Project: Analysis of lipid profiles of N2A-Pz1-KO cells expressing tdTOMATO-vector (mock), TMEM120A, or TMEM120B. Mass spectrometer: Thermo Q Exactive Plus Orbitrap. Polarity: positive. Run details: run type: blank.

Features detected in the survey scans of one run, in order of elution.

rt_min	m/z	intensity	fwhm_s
19.28	567.9142	2.9e4	8
19.33	446.2380	1.4e4	35
19.35	437.3450	1.3e4	50
19.37	610.9681	1.6e4	198
19.37	433.3298	1.5e4	10
19.37	902.3937	1.4e4	5
19.38	582.9369	2.1e4	216
19.41	567.9138	3.6e4	15
19.42	400.3496	1.5e4	101
19.45	307.0627	3.3e4	322
19.45	332.2120	1.3e4	20
19.46	333.3340	1.7e4	246
19.48	478.4461	1.4e4	40
19.51	309.0191	1.3e4	45
19.51	457.1593	2.0e4	235
19.51	436.2537	1.4e4	155
19.51	359.2061	1.4e4	59
19.54	433.3349	3.8e4	24
19.54	479.3716	1.4e4	17
19.54	360.3619	1.4e4	117
19.55	366.8198	1.9e4	293
19.58	562.9932	1.6e4	245
19.63	446.3471	1.4e4	73
19.64	567.9142	3.5e4	5
19.64	349.1347	1.4e4	6
19.65	465.2069	2.1e4	246
19.66	370.2947	1.3e4	17
19.68	567.9144	3.0e4	3
19.70	833.2401	1.5e4	119
19.71	567.9126	3.2e4	17
19.77	329.2422	3.3e4	281
19.79	372.1656	1.7e4	322
19.82	553.8935	1.7e4	301
19.86	315.1776	1.4e4	103
19.86	599.9409	1.4e4	19
19.89	417.2458	1.3e4	13
19.92	394.3004	2.2e4	283
19.93	644.4935	1.3e4	20
19.96	422.2691	1.4e4	84
19.98	335.8801	3.9e4	359
19.99	383.2137	2.0e4	195
20.00	462.3689	1.4e4	31
20.01	585.9525	1.4e4	29
20.02	565.5659	1.5e4	37
20.02	392.2273	1.5e4	184
20.02	395.8358	1.6e4	301
20.04	567.9146	3.8e4	20
20.07	335.1190	1.3e4	9
20.09	337.8772	1.5e4	54
20.09	357.3552	1.4e4	35
20.10	399.1986	1.5e4	105
20.12	368.8169	1.7e4	327
20.13	565.9460	1.6e4	133
20.14	567.9139	2.9e4	9
20.14	301.1769	2.6e4	315
20.18	344.2277	2.4e4	105
20.19	599.9409	1.5e4	76
20.22	302.3049	1.4e4	114
20.23	567.9126	3.7e4	13
20.26	615.9233	2.2e4	263
20.28	598.9386	5.6e4	401
20.29	414.2691	2.7e4	195
20.37	628.4988	1.7e4	362
20.40	567.9143	3.3e4	17
20.44	451.7974	1.3e4	29
20.45	466.3217	2.0e4	46
20.45	433.3300	1.7e4	98
20.45	364.3416	1.6e4	100
20.45	534.9620	1.5e4	133
20.45	303.1410	1.4e4	62
20.49	392.2638	1.5e4	77
20.50	902.3937	1.4e4	9
20.52	389.0657	1.9e4	188
20.55	312.2531	1.6e4	41
20.55	419.2748	1.5e4	252
20.55	455.3122	1.4e4	4
20.58	405.2994	1.5e4	97
20.59	465.2956	1.3e4	54
20.60	567.9153	3.3e4	14
20.60	450.8726	1.8e4	89
20.60	450.3003	1.7e4	195
20.60	433.3351	3.7e4	123
20.62	353.9756	1.4e4	21
20.64	462.3691	1.6e4	62
20.66	567.9128	2.8e4	8
20.74	446.2381	1.5e4	123
20.75	408.3086	2.1e4	336
20.77	567.9142	3.6e4	12
20.78	390.3208	1.4e4	26
20.79	338.0030	2.8e4	287
20.81	685.2024	1.5e4	142
20.82	332.3307	5.1e4	549
20.82	310.2302	1.4e4	75
20.85	567.9146	3.0e4	6
20.85	307.1355	2.9e4	327
20.89	332.2120	1.4e4	84
20.91	346.3311	1.7e4	244
20.94	465.3765	2.0e4	70
20.94	436.2537	1.4e4	36
20.94	349.2149	1.4e4	14
